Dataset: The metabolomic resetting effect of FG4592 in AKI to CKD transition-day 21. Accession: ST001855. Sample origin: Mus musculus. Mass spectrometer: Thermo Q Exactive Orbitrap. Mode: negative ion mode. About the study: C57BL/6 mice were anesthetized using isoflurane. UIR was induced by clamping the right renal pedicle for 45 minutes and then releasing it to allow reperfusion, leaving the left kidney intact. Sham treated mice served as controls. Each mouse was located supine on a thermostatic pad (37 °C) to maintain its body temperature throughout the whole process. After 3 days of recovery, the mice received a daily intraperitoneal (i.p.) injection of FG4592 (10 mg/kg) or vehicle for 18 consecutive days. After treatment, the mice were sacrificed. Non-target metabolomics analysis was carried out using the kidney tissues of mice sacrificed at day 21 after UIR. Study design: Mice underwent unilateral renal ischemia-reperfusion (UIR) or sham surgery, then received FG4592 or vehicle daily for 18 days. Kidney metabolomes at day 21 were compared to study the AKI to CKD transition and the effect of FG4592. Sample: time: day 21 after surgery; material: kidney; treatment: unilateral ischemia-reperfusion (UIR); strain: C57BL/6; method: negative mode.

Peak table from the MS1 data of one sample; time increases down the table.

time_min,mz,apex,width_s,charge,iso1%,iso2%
12.77,150.038,4.3e4,26,-,-,-
12.77,183.075,4.1e4,29,-,-,-
12.77,166.025,3.9e4,15,-,-,-
12.77,419.052,3.7e4,14,-,-,-
12.80,113.023,2.0e5,406,-,-,-
12.80,313.239,1.9e5,6,-,-,-
12.80,420.280,1.2e5,9,-,-,-
12.80,550.353,9.5e4,14,-,-,-
12.80,189.041,4.8e4,50,-,-,-
12.80,199.097,4.7e4,12,-,-,-
12.80,613.265,4.4e4,12,-,-,-
12.82,223.028,7.0e5,9,-,-,-
12.82,284.224,3.6e5,6,-,-,-
12.82,277.181,1.3e5,9,-,-,-
12.82,255.197,6.7e4,8,-,-,-
12.82,125.899,6.6e4,9,-,-,-
12.85,480.311,6.4e5,17,1,28,-
12.85,432.280,6.0e5,6,1,22,-
12.85,423.328,2.8e5,50,1,34,-
12.85,608.320,2.5e5,17,1,26,-
12.85,663.486,9.3e4,11,-,-,-
12.85,135.084,5.3e4,9,-,-,-
12.87,121.028,4.1e5,141,-,-,-
12.87,530.303,3.2e5,15,1,28,33
12.87,557.321,2.1e5,12,1,26,-
12.87,676.312,1.8e5,4,-,-,-
12.87,505.258,1.5e5,8,-,-,-
12.87,481.258,1.4e5,7,-,-,-
12.90,595.290,7.6e5,6,-,-,-
12.90,477.247,3.6e5,6,-,-,-
12.90,447.167,1.7e5,6,-,-,-
12.90,612.262,1.6e5,18,-,-,-
12.90,529.258,1.5e5,9,-,-,-
12.90,524.279,1.3e5,6,-,-,-
12.90,540.297,8.7e4,12,-,-,-
12.90,153.055,7.4e4,9,-,-,-
12.90,170.081,4.4e4,75,-,-,-
12.90,101.932,4.4e4,20,-,-,-
12.90,115.943,4.4e4,9,-,-,-
12.90,836.547,3.8e4,21,-,-,-
12.92,160.934,3.4e5,36,-,-,-
12.92,134.896,2.0e5,11,-,-,-
12.92,719.215,1.6e5,9,-,-,-
12.92,243.197,1.6e5,20,-,-,-
12.92,167.034,5.8e4,14,-,-,-
12.92,208.082,5.3e4,14,-,-,-
12.95,191.107,2.3e5,8,-,-,-
12.95,138.959,6.8e4,6,-,-,-
12.95,141.018,6.0e4,11,-,-,-
12.95,110.035,4.9e4,53,-,-,-
12.97,571.290,7.1e5,6,-,-,-
12.97,361.239,2.5e5,5,-,-,-
12.97,329.092,7.2e4,9,-,-,-
12.97,498.076,6.9e4,9,-,-,-
12.97,139.050,5.9e4,97,-,-,-
12.97,447.222,4.6e4,17,-,-,-
13.00,136.998,8.1e5,17,-,-,-
13.00,691.324,3.5e5,6,-,-,-
13.00,396.225,2.3e5,22,-,-,-
13.00,159.102,5.7e4,12,-,-,-
13.00,333.212,4.4e4,9,-,-,-
13.00,171.065,4.4e4,26,-,-,-
13.02,621.306,7.3e5,5,1,34,-
13.02,125.023,1.2e5,412,-,-,-
13.02,556.363,9.0e4,12,-,-,-
13.02,171.019,7.3e4,11,-,-,-
13.02,169.014,6.5e4,17,-,-,-
13.02,83.023,5.4e4,21,-,-,-
13.05,344.136,5.5e5,6,-,-,-
13.05,613.434,4.7e5,5,-,-,-
13.05,546.285,3.5e5,6,-,-,-
13.05,325.203,1.0e5,8,-,-,-
13.05,616.363,8.8e4,9,-,-,-
13.05,455.354,4.5e4,9,-,-,-
13.08,570.285,3.8e5,12,-,-,-
13.08,458.238,3.5e5,6,-,-,-
13.08,379.210,2.5e5,25,-,-,-
13.08,255.197,1.5e5,8,-,-,-
13.08,167.836,8.1e4,17,-,-,-
13.08,418.246,8.1e4,16,-,-,-
13.08,446.295,7.9e4,8,-,-,-
13.08,94.809,7.8e4,19,-,-,-
13.08,112.003,3.3e4,11,-,-,-
13.10,607.199,7.7e5,11,1,31,-
13.10,437.276,3.5e5,20,1,23,-
13.10,159.084,5.3e4,11,-,-,-
13.13,129.018,2.6e5,188,-,-,-
13.13,379.215,2.3e5,23,-,-,-
13.13,159.938,1.0e5,34,-,-,-
13.13,401.291,6.8e4,14,-,-,-
13.13,178.086,5.8e4,38,-,-,-
13.16,207.138,7.6e5,11,1,11,-
13.16,621.306,5.5e5,5,-,-,-
13.16,267.197,1.8e5,6,-,-,-
13.16,324.200,1.2e5,6,-,-,-
13.16,379.202,8.8e4,20,-,-,-
13.16,150.055,8.2e4,11,-,-,-
13.16,149.987,7.8e4,76,-,-,-
13.16,275.151,6.8e4,16,-,-,-
13.16,291.197,5.7e4,12,-,-,-
